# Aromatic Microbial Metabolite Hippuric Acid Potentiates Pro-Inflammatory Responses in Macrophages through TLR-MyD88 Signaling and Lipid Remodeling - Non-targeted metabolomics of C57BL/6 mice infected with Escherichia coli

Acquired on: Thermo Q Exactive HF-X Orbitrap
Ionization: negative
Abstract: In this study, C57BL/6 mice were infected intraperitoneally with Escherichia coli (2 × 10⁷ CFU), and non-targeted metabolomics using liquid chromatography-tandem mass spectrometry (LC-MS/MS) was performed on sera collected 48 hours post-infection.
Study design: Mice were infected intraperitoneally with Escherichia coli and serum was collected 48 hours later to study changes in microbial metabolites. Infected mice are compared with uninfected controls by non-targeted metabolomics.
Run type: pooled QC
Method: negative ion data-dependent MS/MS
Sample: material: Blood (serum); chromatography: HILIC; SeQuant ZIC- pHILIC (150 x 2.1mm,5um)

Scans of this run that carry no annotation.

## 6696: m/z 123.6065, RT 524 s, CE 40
+++, > 33 %	79.9574
+, ≤ 8 %	64.9700, 101.9693, 106.9809

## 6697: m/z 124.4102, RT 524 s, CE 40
+++, > 33 %	79.9574
+, ≤ 8 %	51.3422, 61.5738, 66.9022, 74.3387, 88.2378, 95.5484

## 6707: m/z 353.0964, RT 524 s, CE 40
+++, > 33 %	124.0074
++, 8–33 %	79.9575
+, ≤ 8 %	96.0161, 229.2182

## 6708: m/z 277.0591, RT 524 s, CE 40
+++, > 33 %	124.0074
++, 8–33 %	79.9575, 96.9697, 98.9393, 113.9264
+, ≤ 8 %	78.9592, 88.0405, 97.9313, 114.9340, 157.0314, 182.9598, 210.9551, 235.0370, 240.9656

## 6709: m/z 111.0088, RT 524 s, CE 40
+++, > 33 %	65.9985, 83.0137
++, 8–33 %	111.0080

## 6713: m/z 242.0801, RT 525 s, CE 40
+++, > 33 %	61.9883
++, 8–33 %	78.9591, 242.0807
+, ≤ 8 %	152.9963, 168.0433

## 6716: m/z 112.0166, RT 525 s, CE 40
+++, > 33 %	79.9575

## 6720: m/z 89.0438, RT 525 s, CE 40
+++, > 33 %	59.0136
++, 8–33 %	71.0142, 89.0437

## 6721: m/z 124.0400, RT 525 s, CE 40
+++, > 33 %	79.9574
+, ≤ 8 %	64.9701

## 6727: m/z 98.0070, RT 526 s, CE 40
+++, > 33 %	98.0071
++, 8–33 %	57.9755

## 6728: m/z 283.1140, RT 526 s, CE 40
+++, > 33 %	88.0404, 130.0622
++, 8–33 %	118.9805, 138.9876, 162.9877, 223.0090, 241.0925
+, ≤ 8 %	71.0138, 94.9803, 112.0517, 120.9770, 125.0245, 152.0439, 157.0307, 160.9916, 169.0312, 180.9983, 187.0415, 204.9988, 247.0099, 265.0203, 283.1158

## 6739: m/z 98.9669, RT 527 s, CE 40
+++, > 33 %	71.0140
++, 8–33 %	56.4620

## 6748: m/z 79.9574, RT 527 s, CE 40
+++, > 33 %	79.9574
+, ≤ 8 %	52.5772, 63.8201, 67.5596

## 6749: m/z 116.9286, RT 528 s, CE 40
+++, > 33 %	100.9259
+, ≤ 8 %	53.8659, 72.0091, 74.0244, 95.8202

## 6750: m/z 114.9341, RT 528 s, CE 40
+++, > 33 %	114.9341
++, 8–33 %	97.9314
+, ≤ 8 %	103.1309

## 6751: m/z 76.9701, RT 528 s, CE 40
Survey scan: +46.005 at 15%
+++, > 33 %	76.9701
+, ≤ 8 %	59.9671, 59.9851

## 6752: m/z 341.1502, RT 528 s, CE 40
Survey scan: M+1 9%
+++, > 33 %	88.0404, 130.0621
+, ≤ 8 %	59.0136, 71.0137, 89.0245, 166.0543

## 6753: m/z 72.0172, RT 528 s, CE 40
+++, > 33 %	72.0173
++, 8–33 %	72.0093

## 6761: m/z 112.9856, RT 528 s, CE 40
+++, > 33 %	85.0296
++, 8–33 %	55.0187, 57.0344, 70.5064, 99.5693

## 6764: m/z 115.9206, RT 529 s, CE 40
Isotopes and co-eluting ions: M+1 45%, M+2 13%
+++, > 33 %	99.9259, 115.9208
+, ≤ 8 %	65.9139

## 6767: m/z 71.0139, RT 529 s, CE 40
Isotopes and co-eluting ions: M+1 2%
+++, > 33 %	71.0139
+, ≤ 8 %	65.4691

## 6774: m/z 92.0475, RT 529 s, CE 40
+++, > 33 %	75.9902, 92.0475
++, 8–33 %	74.9910
+, ≤ 8 %	53.0527, 82.9130

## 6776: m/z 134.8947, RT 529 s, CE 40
+++, > 33 %	134.8948
+, ≤ 8 %	75.0087, 93.0349, 96.9485, 99.9257, 107.0500

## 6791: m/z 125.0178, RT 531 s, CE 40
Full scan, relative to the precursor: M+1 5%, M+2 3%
+++, > 33 %	79.9574, 98.0070
++, 8–33 %	57.9755, 80.9569, 94.9809
+, ≤ 8 %	60.9711, 65.9932, 69.0346, 70.9999, 97.0295, 125.0184

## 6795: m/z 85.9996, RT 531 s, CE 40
+++, > 33 %	85.9996
+, ≤ 8 %	61.3427, 82.7986

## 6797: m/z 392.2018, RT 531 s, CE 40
+++, > 33 %	88.0404, 130.0627
++, 8–33 %	87.6087, 355.0260

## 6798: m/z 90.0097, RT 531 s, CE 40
+++, > 33 %	90.0098
+, ≤ 8 %	55.9870

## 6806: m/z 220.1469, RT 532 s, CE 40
+++, > 33 %	220.1473
++, 8–33 %	205.1236
+, ≤ 8 %	55.0365, 55.0389, 55.0443, 55.0469, 90.9237, 105.0513, 148.0532, 149.1691, 168.9485

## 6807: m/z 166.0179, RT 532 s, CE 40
+++, > 33 %	79.9574
++, 8–33 %	80.9652
+, ≤ 8 %	166.0204

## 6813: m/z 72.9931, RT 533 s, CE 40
+++, > 33 %	72.9931, 73.0295

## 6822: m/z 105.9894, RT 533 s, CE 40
+++, > 33 %	59.9964
++, 8–33 %	105.9894
+, ≤ 8 %	61.6311, 78.9593, 88.4256

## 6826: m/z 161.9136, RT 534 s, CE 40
+++, > 33 %	115.9207
++, 8–33 %	161.9139
+, ≤ 8 %	57.0344, 59.0136, 71.0138, 100.0485

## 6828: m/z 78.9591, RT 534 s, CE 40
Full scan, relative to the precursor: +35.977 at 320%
+++, > 33 %	78.9591
++, 8–33 %	78.9189

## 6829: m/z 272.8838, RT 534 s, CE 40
+++, > 33 %	116.9286
++, 8–33 %	272.8838
+, ≤ 8 %	61.9882, 99.9258, 236.8615, 254.8730

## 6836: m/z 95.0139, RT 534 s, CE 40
+++, > 33 %	76.9701

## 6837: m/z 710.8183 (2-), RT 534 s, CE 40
+++, > 33 %	127.0512, 701.8138, 710.8201
++, 8–33 %	184.0736, 246.1102, 578.2550
+, ≤ 8 %	166.0634, 186.2167, 232.8293, 256.4568

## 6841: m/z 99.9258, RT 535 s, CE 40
+++, > 33 %	99.9259
+, ≤ 8 %	61.8144, 64.7655, 67.8488

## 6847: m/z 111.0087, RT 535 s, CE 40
+++, > 33 %	65.9986, 78.9592, 83.0141
++, 8–33 %	55.0188, 111.0080

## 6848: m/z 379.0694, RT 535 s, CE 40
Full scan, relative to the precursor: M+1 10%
+++, > 33 %	85.0099, 99.9257, 111.0086, 116.9283, 127.0211, 187.0421, 200.8589, 379.0689
++, 8–33 %	71.0139, 83.0140, 111.8412, 113.0237, 157.0315, 317.0688, 374.1345

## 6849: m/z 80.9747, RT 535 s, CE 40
+++, > 33 %	78.9591, 80.9747
+, ≤ 8 %	62.9640

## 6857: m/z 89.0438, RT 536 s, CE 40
+++, > 33 %	59.0136, 89.0434
++, 8–33 %	57.8745, 68.1587

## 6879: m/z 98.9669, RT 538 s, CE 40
+++, > 33 %	56.1277, 67.4543, 67.7881, 71.0139

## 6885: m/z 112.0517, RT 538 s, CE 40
+++, > 33 %	112.0517
++, 8–33 %	51.5628, 69.4899, 71.2605, 82.2856, 82.5789, 87.2724

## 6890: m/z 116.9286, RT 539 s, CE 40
+++, > 33 %	100.9260
+, ≤ 8 %	71.9011, 83.6488, 104.7332

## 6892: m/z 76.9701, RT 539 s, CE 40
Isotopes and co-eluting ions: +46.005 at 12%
+++, > 33 %	76.9701
+, ≤ 8 %	59.9671, 59.9852

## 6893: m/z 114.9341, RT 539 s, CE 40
+++, > 33 %	114.9341
++, 8–33 %	97.9314
+, ≤ 8 %	83.0408

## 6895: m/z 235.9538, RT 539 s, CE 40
+++, > 33 %	61.9883, 221.1503
++, 8–33 %	116.0355
+, ≤ 8 %	191.8491, 206.1294, 210.8290

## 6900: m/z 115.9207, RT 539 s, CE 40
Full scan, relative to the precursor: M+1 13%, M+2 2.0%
+++, > 33 %	99.9259, 115.9208
+, ≤ 8 %	72.9125

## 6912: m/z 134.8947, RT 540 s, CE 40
+++, > 33 %	134.8949
+, ≤ 8 %	65.0721, 85.9034, 99.9257, 107.0498

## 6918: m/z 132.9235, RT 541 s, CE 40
+++, > 33 %	115.9209
++, 8–33 %	100.9330

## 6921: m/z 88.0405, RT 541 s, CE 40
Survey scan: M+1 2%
+++, > 33 %	88.0404
+, ≤ 8 %	87.9252

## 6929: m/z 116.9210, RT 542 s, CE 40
+++, > 33 %	99.9259

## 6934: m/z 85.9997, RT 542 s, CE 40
+++, > 33 %	85.9997
+, ≤ 8 %	54.3409, 79.3704

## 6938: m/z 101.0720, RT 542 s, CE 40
+++, > 33 %	59.0137, 73.0296, 101.0720

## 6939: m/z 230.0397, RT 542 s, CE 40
+++, > 33 %	61.9883
++, 8–33 %	145.0619, 230.0396
+, ≤ 8 %	101.9335, 104.8837, 116.9289, 117.9287, 127.0517, 128.0358, 168.0479

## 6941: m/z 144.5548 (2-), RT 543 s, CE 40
+++, > 33 %	109.0407, 127.0513, 128.0354
++, 8–33 %	58.0297, 74.0248, 84.0456, 101.0720, 125.0357
+, ≤ 8 %	67.0301, 72.0091, 82.0299, 86.0248, 97.0408, 98.0246, 99.0564, 107.0249

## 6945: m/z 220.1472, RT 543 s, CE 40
+++, > 33 %	220.1475
++, 8–33 %	205.1236
+, ≤ 8 %	55.0441, 55.0468, 119.0071, 148.0532, 164.1178

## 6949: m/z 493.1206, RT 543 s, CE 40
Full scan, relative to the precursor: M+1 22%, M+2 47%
+++, > 33 %	145.0614, 312.9978, 330.0244, 347.0504
++, 8–33 %	84.0806, 87.0088, 106.0243, 128.0347, 185.9712, 201.9650, 228.9726, 240.1668

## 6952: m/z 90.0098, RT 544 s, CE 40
+++, > 33 %	90.0098
+, ≤ 8 %	54.7251, 86.4820

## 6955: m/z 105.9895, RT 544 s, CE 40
+++, > 33 %	59.9964
++, 8–33 %	78.9591, 105.9896
+, ≤ 8 %	67.0764, 71.9181

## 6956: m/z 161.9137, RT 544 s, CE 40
+++, > 33 %	115.9208
++, 8–33 %	161.9140
+, ≤ 8 %	57.0344, 58.0378, 100.0485

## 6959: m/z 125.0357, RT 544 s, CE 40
+++, > 33 %	79.9574, 125.0357
++, 8–33 %	60.9657, 70.9162, 82.0299, 94.9810

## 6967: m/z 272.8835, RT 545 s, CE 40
+++, > 33 %	116.9286, 272.8837
+, ≤ 8 %	61.9882, 99.9257, 236.8626, 254.8738
